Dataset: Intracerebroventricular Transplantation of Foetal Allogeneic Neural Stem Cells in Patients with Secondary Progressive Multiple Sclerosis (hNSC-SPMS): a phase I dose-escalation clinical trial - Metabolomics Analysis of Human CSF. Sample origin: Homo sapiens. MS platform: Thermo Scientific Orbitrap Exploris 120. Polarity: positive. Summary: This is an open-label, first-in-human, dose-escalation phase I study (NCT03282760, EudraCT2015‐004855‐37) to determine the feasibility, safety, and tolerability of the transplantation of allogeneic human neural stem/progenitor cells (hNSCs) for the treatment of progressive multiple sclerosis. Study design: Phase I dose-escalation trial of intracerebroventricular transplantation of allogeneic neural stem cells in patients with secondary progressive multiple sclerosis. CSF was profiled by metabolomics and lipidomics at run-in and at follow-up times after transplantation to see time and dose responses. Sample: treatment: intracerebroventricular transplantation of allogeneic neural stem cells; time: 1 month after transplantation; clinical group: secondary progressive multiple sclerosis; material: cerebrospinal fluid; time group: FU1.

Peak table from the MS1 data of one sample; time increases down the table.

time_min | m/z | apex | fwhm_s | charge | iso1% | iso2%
3.34 | 80.0495 | 6.3e5 | 2 | - | - | -
3.34 | 85.0761 | 5.2e5 | 1 | - | - | -
3.34 | 702.2140 | 2.5e5 | 2 | - | - | -
3.34 | 102.1279 | 2.4e5 | 26 | - | - | -
3.34 | 114.0735 | 2.2e5 | 2 | - | - | -
3.34 | 69.0446 | 1.8e5 | 5 | - | - | -
3.34 | 126.1027 | 1.6e5 | 2 | - | - | -
3.34 | 719.2062 | 1.3e5 | 1 | 1 | 38 | -
3.34 | 101.0712 | 1.1e5 | 1 | - | - | -
3.34 | 145.9792 | 8.8e4 | 1 | - | - | -
3.34 | 105.0425 | 6.7e4 | 1 | - | - | -
3.35 | 103.9555 | 2.4e5 | 2 | - | - | -
3.35 | 480.1574 | 9.7e4 | 2 | - | - | -
3.35 | 780.1912 | 6.1e5 | 2 | - | - | -
3.35 | 781.1912 | 5.1e5 | 1 | 1 | 69 | 35
3.35 | 917.1530 | 9.5e4 | 2 | - | - | -
3.35 | 747.1527 | 7.5e4 | 2 | - | - | -
3.35 | 667.1765 | 6.9e4 | 2 | - | - | -
3.35 | 931.2027 | 6.3e4 | 4 | - | - | -
3.36 | 693.1179 | 2.1e5 | 1 | 1 | 49 | 23
3.36 | 471.3656 | 6.8e4 | 2 | - | - | -
3.36 | 791.5759 | 5.4e4 | 4 | 1 | 58 | -
3.36 | 671.1354 | 5.3e4 | 1 | - | - | -
3.36 | 99.0555 | 6.0e5 | 1 | - | - | -
3.36 | 124.0871 | 5.4e5 | 1 | - | - | -
3.36 | 83.0605 | 3.8e5 | 1 | - | - | -
3.36 | 107.0606 | 8.6e4 | 1 | - | - | -
3.36 | 82.0526 | 7.1e4 | 1 | - | - | -
3.36 | 149.0822 | 5.0e4 | 2 | - | - | -
3.37 | 128.1183 | 6.6e4 | 1 | - | - | -
3.37 | 817.5919 | 6.0e4 | 3 | - | - | -
3.37 | 140.0683 | 2.0e5 | 3 | - | - | -
3.37 | 739.6067 | 1.6e5 | 1 | 1 | 46 | -
3.37 | 386.2752 | 1.4e5 | 2 | 2 | 54 | -
3.37 | 248.1476 | 1.2e5 | 3 | 2 | 37 | -
3.37 | 449.2852 | 7.9e4 | 2 | 1 | 25 | -
3.38 | 427.3394 | 6.3e4 | 1 | - | - | -
3.38 | 341.3051 | 7.4e5 | 2 | 1 | 20 | 2
3.38 | 267.2683 | 6.3e4 | 2 | - | - | -
3.39 | 845.1132 | 2.4e5 | 2 | 1 | 71 | 51
